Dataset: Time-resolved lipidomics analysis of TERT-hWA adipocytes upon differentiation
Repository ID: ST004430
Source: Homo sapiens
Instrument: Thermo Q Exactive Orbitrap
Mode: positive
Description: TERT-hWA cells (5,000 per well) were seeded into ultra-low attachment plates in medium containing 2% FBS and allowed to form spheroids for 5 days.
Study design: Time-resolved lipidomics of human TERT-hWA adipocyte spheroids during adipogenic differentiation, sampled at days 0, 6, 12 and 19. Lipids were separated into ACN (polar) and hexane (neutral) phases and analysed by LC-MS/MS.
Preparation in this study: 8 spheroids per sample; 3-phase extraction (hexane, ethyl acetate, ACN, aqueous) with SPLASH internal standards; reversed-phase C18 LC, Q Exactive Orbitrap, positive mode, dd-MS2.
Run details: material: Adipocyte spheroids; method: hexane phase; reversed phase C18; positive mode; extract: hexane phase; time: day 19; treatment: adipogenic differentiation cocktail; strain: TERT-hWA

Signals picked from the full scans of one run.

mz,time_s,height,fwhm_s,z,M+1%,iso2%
479.385,321,3.3e4,54,-,-,-
326.306,321,2.9e4,116,-,-,-
299.258,321,2.6e4,167,-,-,-
276.217,321,2.5e4,35,-,-,-
375.067,321,2.5e4,234,-,-,-
310.311,323,1.7e5,11,-,-,-
571.379,323,1.1e5,11,-,-,-
328.321,323,9.6e4,22,-,-,-
524.452,326,5.3e4,30,-,-,-
615.957,326,5.0e4,41,-,-,-
549.919,326,4.2e4,65,-,-,-
362.327,326,4.0e4,84,-,-,-
444.324,326,3.8e4,110,-,-,-
363.930,326,2.6e4,14,-,-,-
322.295,326,2.3e4,30,-,-,-
360.851,329,3.4e4,151,-,-,-
538.800,332,6.0e4,341,-,-,-
478.353,332,5.2e4,78,-,-,-
592.404,332,4.7e4,51,-,-,-
536.167,332,4.3e4,153,-,-,-
461.364,332,4.1e4,22,-,-,-
340.394,332,3.9e4,105,-,-,-
464.394,332,3.5e4,33,-,-,-
302.233,332,3.2e4,24,-,-,-
380.280,332,3.1e4,43,-,-,-
555.177,332,3.1e4,32,-,-,-
450.358,334,1.9e5,81,1,28,-
358.854,334,8.7e4,456,-,-,-
261.149,334,7.2e4,19,-,-,-
871.561,334,7.2e4,27,1,68,-
473.321,334,6.7e4,60,-,-,-
527.404,334,6.7e4,49,-,-,-
480.426,334,6.3e4,24,-,-,-
507.369,334,6.0e4,57,-,-,-
549.417,334,5.7e4,65,-,-,-
444.288,334,5.0e4,467,-,-,-
502.411,334,5.0e4,32,-,-,-
373.140,334,4.3e4,564,-,-,-
307.857,334,4.1e4,295,-,-,-
498.828,334,3.4e4,215,-,-,-
